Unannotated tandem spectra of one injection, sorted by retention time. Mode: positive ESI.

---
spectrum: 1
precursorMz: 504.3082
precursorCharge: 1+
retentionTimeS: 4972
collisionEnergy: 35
mz_values: [363.4110, 364.3633, 486.1880, 487.3429]
intensity_values: [50, 100, 3, 5]

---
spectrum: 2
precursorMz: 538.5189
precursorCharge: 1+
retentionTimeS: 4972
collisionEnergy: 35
mz_values: [507.0190, 520.4131]
intensity_values: [5, 100]

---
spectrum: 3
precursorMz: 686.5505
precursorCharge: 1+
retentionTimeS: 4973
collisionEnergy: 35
mz_values: [267.1718, 291.1454, 299.3288, 309.2771, 321.2886, 354.9625, 365.1187, 382.2068, 383.6686, 405.7216, 411.8680, 414.3708, 426.0887, 465.8265, 521.7051, 528.4205, 538.5931, 549.4311, 566.6995, 567.8776, 571.5870, 579.5798, 581.9538, 626.3964, 637.5676, 644.3909, 653.3582, 668.5280]
intensity_values: [22, 9, 16, 20, 11, 36, 25, 38, 43, 14, 13, 13, 22, 16, 10, 30, 39, 15, 8, 9, 100, 14, 9, 75, 73, 58, 18, 58]

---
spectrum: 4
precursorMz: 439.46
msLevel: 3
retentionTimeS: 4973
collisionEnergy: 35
mz_values: [126.6320, 136.9303, 141.1040, 155.0005, 183.0630, 211.0656, 238.9986]
intensity_values: [8, 35, 26, 100, 8, 86, 46]

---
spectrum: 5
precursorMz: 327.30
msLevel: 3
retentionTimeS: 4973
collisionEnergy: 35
mz_values: [99.0036, 127.1119, 155.0679, 172.8593]
intensity_values: [14, 10, 100, 7]

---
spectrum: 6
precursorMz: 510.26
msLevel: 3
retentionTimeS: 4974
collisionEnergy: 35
mz_values: [155.0496, 173.1262, 177.1536, 179.3076, 211.1065, 213.0143, 229.4317, 295.3689, 313.3635, 355.7832, 356.4059, 357.4095, 374.4441, 442.3514, 454.1299, 467.4508]
intensity_values: [11, 30, 7, 8, 6, 13, 29, 37, 100, 21, 65, 37, 20, 15, 14, 96]

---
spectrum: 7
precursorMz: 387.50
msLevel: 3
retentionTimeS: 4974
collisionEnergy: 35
mz_values: [119.1798, 121.1342, 124.7907, 128.9968, 131.0618, 143.4544, 145.1864, 156.9503, 158.9649, 161.4010, 199.3134, 201.4309, 213.0602, 225.1718, 233.1708, 247.2520, 267.6605, 295.3943, 300.3063, 324.8150]
intensity_values: [32, 57, 15, 41, 23, 55, 55, 45, 34, 21, 60, 36, 34, 100, 57, 28, 63, 89, 26, 45]

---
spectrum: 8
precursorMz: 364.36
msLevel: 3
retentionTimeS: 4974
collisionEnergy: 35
mz_values: [116.0314, 122.8961, 130.8470, 132.8946, 135.1868, 137.9619, 148.0776, 150.2275, 160.1338, 171.3676, 172.1183, 173.1438, 176.0936, 179.2131, 183.9410, 188.1475, 197.3392, 198.3082, 200.4378, 202.2614, 204.2219, 206.9567, 248.1485, 271.2542, 272.4763, 284.2012, 290.3727, 328.5242]
intensity_values: [21, 17, 13, 51, 53, 17, 30, 41, 18, 23, 72, 83, 17, 24, 19, 16, 21, 13, 12, 20, 13, 27, 25, 13, 100, 14, 23, 13]

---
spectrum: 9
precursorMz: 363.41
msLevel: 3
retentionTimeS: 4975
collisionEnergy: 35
mz_values: [107.8829, 117.0671, 119.0940, 131.1192, 133.3252, 145.1602, 146.9582, 148.5853, 149.3284, 150.2243, 161.2133, 163.0863, 165.1576, 172.8413, 177.2355, 187.3074, 201.4730, 202.9912, 217.1802, 219.2802, 229.2038, 267.4377, 269.1761, 271.4153, 289.3763, 309.2956, 345.4893]
intensity_values: [15, 17, 18, 16, 67, 100, 33, 26, 36, 31, 46, 68, 53, 36, 16, 57, 73, 48, 26, 13, 41, 14, 15, 79, 33, 12, 39]

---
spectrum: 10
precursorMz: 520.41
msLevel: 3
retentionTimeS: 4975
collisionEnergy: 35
mz_values: [256.3877, 264.2758, 280.2274, 416.3406, 502.7582]
intensity_values: [10, 100, 6, 7, 42]

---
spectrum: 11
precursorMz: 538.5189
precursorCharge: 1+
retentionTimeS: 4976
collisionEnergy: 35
mz_values: [227.0849, 255.0253, 479.5577, 520.5389]
intensity_values: [3, 3, 4, 100]

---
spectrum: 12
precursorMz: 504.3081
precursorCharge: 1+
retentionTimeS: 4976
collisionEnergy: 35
mz_values: [364.4250, 487.4239]
intensity_values: [100, 4]

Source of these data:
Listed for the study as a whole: food metagenome, blank sample
Instrument: LTQ-FT (Thermo Fisher Scientific)
Run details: food: Cheese (Parmesan); organism: food metagenome
Data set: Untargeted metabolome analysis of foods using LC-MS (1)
